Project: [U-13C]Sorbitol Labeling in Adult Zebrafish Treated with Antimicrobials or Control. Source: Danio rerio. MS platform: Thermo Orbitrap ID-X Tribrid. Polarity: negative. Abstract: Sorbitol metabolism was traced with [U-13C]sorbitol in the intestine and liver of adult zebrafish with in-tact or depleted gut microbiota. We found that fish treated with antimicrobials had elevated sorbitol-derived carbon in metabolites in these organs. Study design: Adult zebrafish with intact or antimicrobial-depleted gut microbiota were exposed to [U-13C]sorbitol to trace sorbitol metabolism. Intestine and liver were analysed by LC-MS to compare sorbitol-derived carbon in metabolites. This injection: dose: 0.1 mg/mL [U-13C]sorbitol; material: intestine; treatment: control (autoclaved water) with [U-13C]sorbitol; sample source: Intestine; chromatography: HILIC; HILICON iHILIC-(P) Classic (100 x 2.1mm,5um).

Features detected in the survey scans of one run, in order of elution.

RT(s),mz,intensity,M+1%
722,260.125,2.2e4,9
722,399.046,5.3e3,23
723,78.959,3.6e4,-
723,242.114,6.1e3,-
723,71.014,4.5e3,-
725,116.072,7.6e3,-
727,156.992,4.8e3,-
728,71.014,2.7e4,-
728,116.007,6.9e3,-
728,162.984,6.5e3,-
729,120.038,4.2e3,-
730,289.034,1.4e5,4
731,217.992,5.1e3,-
732,89.025,1.2e5,-
734,89.025,1.2e5,-
734,125.900,2.9e4,-
734,117.020,4.8e3,-
735,260.127,6.8e3,-
735,89.025,1.3e5,-
735,157.124,4.2e3,-
736,362.052,1.4e5,-
737,133.011,1.1e4,-
737,89.025,1.3e5,1
737,384.033,5.4e3,19
738,363.054,8.2e3,-
738,125.900,4.3e4,-
739,146.966,8.1e4,-
739,78.959,2.7e4,-
739,174.961,4.1e3,-
740,78.959,2.9e4,-
740,116.935,8.6e3,-
740,143.035,4.0e3,-
741,89.025,1.3e5,-
741,111.020,4.6e3,-
741,125.900,3.4e4,-
743,71.014,2.5e4,-
743,165.019,7.8e3,-
744,101.024,1.5e4,-
744,143.991,6.4e3,-
744,196.940,4.1e3,-
745,355.088,7.8e3,-
745,125.900,3.8e4,-
746,146.966,1.1e5,-
747,246.981,4.7e3,-
748,121.029,5.9e3,15
748,120.038,2.1e4,-
749,89.024,1.4e5,-
749,88.004,5.3e3,-
749,204.972,4.2e3,-
749,73.029,3.0e4,2
750,99.007,4.1e4,-
750,141.013,6.2e3,-
751,156.946,1.8e4,-
751,146.024,4.9e3,-
752,142.020,6.1e4,-
752,207.014,7.2e3,9
752,204.970,5.5e3,-
752,76.970,4.5e3,-
754,94.981,6.1e4,-
754,135.030,2.2e4,-
754,121.031,6.6e3,-
754,99.020,4.3e3,-
755,123.902,9.7e4,1
755,130.087,3.3e4,-
755,114.936,3.2e4,-
755,89.024,1.4e5,-
756,142.020,6.7e4,12
756,117.019,1.3e4,-
757,96.970,8.7e4,-
757,157.123,1.3e4,-
757,112.999,8.7e3,-
757,223.020,8.5e3,-
758,288.084,5.3e3,12
758,96.970,8.8e4,-
758,78.959,2.6e4,-
759,341.025,1.1e4,11
759,152.986,6.2e3,-
761,255.233,2.2e4,-
761,174.961,4.2e3,-
763,565.048,1.0e5,15
763,103.040,3.3e4,-
763,217.003,3.2e4,-
763,447.063,8.4e3,-
764,89.024,1.3e5,-
764,125.900,4.5e4,-
764,587.029,6.9e3,-
765,283.264,7.7e3,-
766,89.025,1.3e5,-
766,120.038,2.3e4,-
766,156.946,1.8e4,-
766,132.868,6.0e3,-
766,78.959,2.5e4,-
767,123.902,1.1e5,-
767,68.996,4.7e4,-
767,243.009,7.6e3,-
767,88.040,1.1e4,-
767,202.079,8.1e3,-
768,96.970,7.3e4,-
768,83.025,1.8e4,-
769,143.107,4.3e3,-
769,89.024,1.3e5,-
769,120.038,2.3e4,-
770,182.989,1.1e5,-
770,141.020,1.8e4,-
771,75.009,1.1e4,-
772,125.900,3.7e4,3
772,96.970,7.1e4,-
775,116.072,1.7e4,-
775,149.944,5.6e3,-
776,127.015,6.2e3,-
777,89.024,1.4e5,-
777,112.052,1.3e4,-
777,116.928,4.6e3,-
777,146.966,1.2e5,-
777,196.938,1.1e4,-
777,181.009,6.6e3,-
778,87.009,9.9e3,-
778,204.970,5.8e3,-
778,94.981,6.7e4,-
778,116.934,1.1e4,-
778,246.981,5.3e3,-
778,115.040,4.2e3,-
780,73.029,3.4e4,-
780,156.946,2.4e4,-
780,278.941,6.1e3,-
781,99.006,4.7e4,-
781,114.936,3.7e4,-
781,124.040,4.5e3,-
781,89.024,1.4e5,2
782,125.900,3.9e4,2
782,402.995,1.0e4,16
782,82.041,4.5e3,-
783,99.007,4.2e4,-
783,147.946,1.4e4,-
783,143.991,7.5e3,-
783,141.013,4.6e3,-
784,125.900,2.7e4,3
784,174.961,4.5e3,-
784,130.087,3.4e4,5
784,131.035,6.9e3,-
784,76.970,5.4e3,-
785,162.982,4.0e4,-
785,121.031,5.9e3,-
785,174.992,5.6e3,-
786,89.025,1.3e5,-
786,127.897,7.3e3,-
786,115.040,7.0e3,-
787,129.056,6.3e3,-
788,128.035,8.7e3,-
788,341.025,4.8e3,-
789,89.024,1.3e5,-
789,119.037,1.5e4,-
789,112.988,8.4e3,-
790,121.031,4.6e3,-
790,168.981,8.0e4,2
790,243.062,5.2e3,-
791,261.072,9.9e3,14
792,261.074,6.4e3,-
793,116.935,5.6e3,-
793,125.900,2.8e4,-
793,119.037,1.1e4,-
793,250.039,6.6e3,9
795,89.025,1.0e5,-
795,158.994,2.3e4,-
795,114.981,1.3e4,-
795,304.079,4.6e3,-
798,180.030,1.9e4,-
799,180.032,6.4e3,-
799,179.046,6.0e3,-
799,296.901,4.3e3,-
800,294.903,2.6e4,-
801,392.881,1.3e4,-
801,132.946,9.4e3,-
801,394.879,4.1e3,-
801,78.959,2.2e4,-
801,182.990,6.4e3,-
801,130.088,5.2e3,-
802,310.935,9.2e4,2
802,256.966,3.0e4,-
802,158.970,2.8e4,-
802,114.980,2.1e4,-
802,410.910,9.5e3,-
802,212.957,6.9e3,-
802,311.938,4.6e3,-
802,263.477,4.3e3,-
802,450.923,4.5e4,11
802,505.989,4.2e4,12
802,426.023,1.4e4,-
802,506.889,7.9e3,-
802,160.993,4.9e3,-
803,142.975,3.0e4,-
803,543.945,1.6e4,14
803,490.858,7.0e3,-
803,255.235,6.9e3,-
803,132.947,6.2e3,-
803,159.966,5.6e3,-
803,581.902,5.2e3,-
803,97.977,5.0e3,-
803,210.962,4.9e3,-
803,143.970,4.7e3,-
803,78.959,3.8e4,-
803,312.933,1.3e4,-
804,408.912,2.8e4,-
804,174.952,2.4e4,-
804,159.965,8.4e3,-
804,212.906,8.0e3,-
804,149.945,4.9e3,-
804,293.486,4.2e3,-
804,201.027,4.0e3,-
804,120.038,8.8e3,-
804,452.902,6.5e3,-
804,212.959,4.4e3,-
805,158.994,6.2e4,-
805,348.846,7.6e3,-
805,255.973,7.0e3,-
805,312.888,6.8e4,5
805,508.842,9.3e3,-
805,548.900,6.6e3,-
805,214.912,2.7e4,-
805,114.981,8.5e3,-
805,75.009,4.0e3,-
806,159.992,3.1e4,-
806,119.038,7.6e3,-
806,354.925,6.3e3,-
806,173.423,7.2e3,-
807,158.994,6.7e4,-
807,506.844,3.4e4,10
807,256.968,1.3e4,-
807,562.766,1.1e4,-
807,274.932,8.5e3,-
807,184.987,8.0e3,-
807,130.088,7.9e3,-
807,544.801,7.7e3,-
807,426.833,7.1e4,-
807,464.789,4.2e4,-
807,466.787,8.2e3,-
807,290.890,4.2e3,-
808,78.959,7.5e4,-
808,184.985,2.1e4,-
808,446.823,9.8e3,-
808,428.831,8.5e3,-
808,97.978,4.7e3,-
808,256.947,1.2e4,-
808,73.030,4.8e3,-
808,222.944,4.1e3,-
809,388.877,1.0e5,-
809,238.996,1.6e4,-
809,213.918,5.9e3,-
809,222.941,5.7e3,-
809,310.900,4.5e3,-
809,273.937,4.4e3,-
809,350.922,1.3e5,-
809,256.950,6.8e3,-
810,78.959,8.0e4,-
810,310.882,9.4e3,-
810,348.836,8.2e3,-
810,434.949,8.1e3,-
810,390.875,7.1e3,-
810,89.025,1.1e4,-
810,546.793,6.1e3,-
810,330.870,6.0e3,-
810,123.903,4.0e3,-
811,294.963,9.2e3,-
811,103.041,4.3e3,-
811,308.900,4.2e3,-
811,174.960,8.1e4,17
811,173.424,8.2e3,-
811,232.893,4.3e3,-
812,194.937,1.5e4,-
812,490.871,1.1e4,-
812,392.938,7.0e3,-
812,311.896,5.8e3,-
812,123.902,5.7e3,-
812,430.849,5.3e3,-
812,214.919,4.6e3,-
812,337.974,4.3e3,-
812,376.907,4.2e3,-
812,174.961,7.4e4,-
812,392.893,5.2e4,6
812,174.952,4.9e4,-
812,448.815,1.7e4,-
812,272.927,1.2e4,-
812,310.880,9.7e3,-
812,194.939,8.9e3,-
812,278.929,7.5e3,-
813,174.949,1.3e4,-
813,174.966,1.2e4,-
813,314.896,5.5e3,-
813,256.968,4.1e3,-
813,98.956,1.1e4,-
813,216.919,9.2e3,-
813,212.920,9.2e3,-
813,338.969,5.1e3,-
814,336.971,4.2e4,-
814,272.924,1.9e4,-
814,178.965,6.5e3,-
814,332.872,4.8e3,-
814,530.818,4.2e3,-
814,348.838,4.0e3,-
814,174.952,3.4e4,-
814,157.123,6.6e3,-
814,414.875,5.9e3,-
815,196.934,8.7e3,-
815,376.964,8.3e3,-
815,332.862,7.5e3,-
815,196.983,7.2e3,-
815,162.940,4.8e3,-
815,98.957,4.6e3,-
815,238.994,9.6e4,4
815,410.859,2.6e4,-
815,432.841,1.6e4,-
815,418.974,1.0e4,-
815,474.896,9.1e3,-
815,216.921,6.0e3,-
815,239.997,5.3e3,-
816,200.945,1.1e4,-
816,127.002,6.8e3,-
816,316.888,4.2e3,-
816,127.997,4.1e3,-
816,141.070,8.0e3,-
816,141.048,6.6e3,-
817,78.959,6.5e4,-
817,178.963,1.6e4,-
817,181.011,1.5e4,-
817,200.947,5.7e3,-
817,141.076,5.6e3,-
817,298.922,5.5e3,-
817,140.957,4.8e3,-
817,354.844,4.4e3,-
817,376.919,4.5e4,-
817,196.934,1.2e4,-
817,398.901,1.1e4,-
817,141.008,8.5e3,-
817,140.987,6.8e3,-
817,296.916,5.8e3,-
817,322.001,5.5e3,-
817,278.931,4.6e3,-
817,141.042,4.2e3,-
818,278.986,2.2e4,-
818,458.923,1.4e4,-
818,224.026,1.3e4,-
818,182.990,7.2e3,-
818,320.998,6.6e4,-
818,403.001,1.5e4,-
818,344.959,4.7e3,-
819,262.955,8.9e3,-
819,198.943,7.4e3,-
819,514.845,6.0e3,-
819,116.972,5.7e3,-
819,442.994,4.9e3,-
819,322.995,4.4e3,-
819,257.963,4.1e3,-
819,360.990,1.1e4,-
819,480.905,6.6e3,-
819,279.948,5.5e3,-
819,262.958,4.8e3,-
820,142.996,1.4e4,-
820,442.949,1.3e4,-
820,316.898,1.0e4,-
820,223.027,6.9e3,-
820,223.026,6.1e3,-
820,469.030,5.7e3,-
820,123.903,4.7e3,-
820,278.951,4.6e3,-
820,292.927,4.2e3,-
820,143.991,9.3e3,-
820,279.945,8.3e3,-
820,120.038,7.2e3,-
820,498.871,6.6e3,-
820,116.973,5.3e3,-
820,144.024,4.0e3,-
821,96.961,7.4e4,-
821,173.424,7.1e3,-
821,127.001,2.1e4,-
821,416.867,2.0e4,-
821,345.016,1.9e4,-
821,94.981,6.0e3,-
821,464.931,5.9e3,-
821,197.942,5.7e3,-
822,360.946,7.3e4,-
822,387.027,2.7e4,-
822,382.927,1.9e4,-
822,394.885,3.3e4,-
822,246.984,1.1e4,-
822,427.020,6.4e3,-
823,174.953,3.8e4,-
823,146.966,3.0e4,-
823,89.025,1.1e4,-
823,120.039,5.1e3,-
823,263.013,4.8e4,7
823,328.985,8.2e3,-
823,410.988,5.9e3,-
824,181.010,1.0e5,3
824,246.981,1.5e4,-
824,116.929,4.6e3,-
824,278.952,4.5e3,-
824,300.924,2.5e4,-
825,141.020,1.4e5,-
825,196.949,4.0e3,-
826,119.038,4.1e3,-
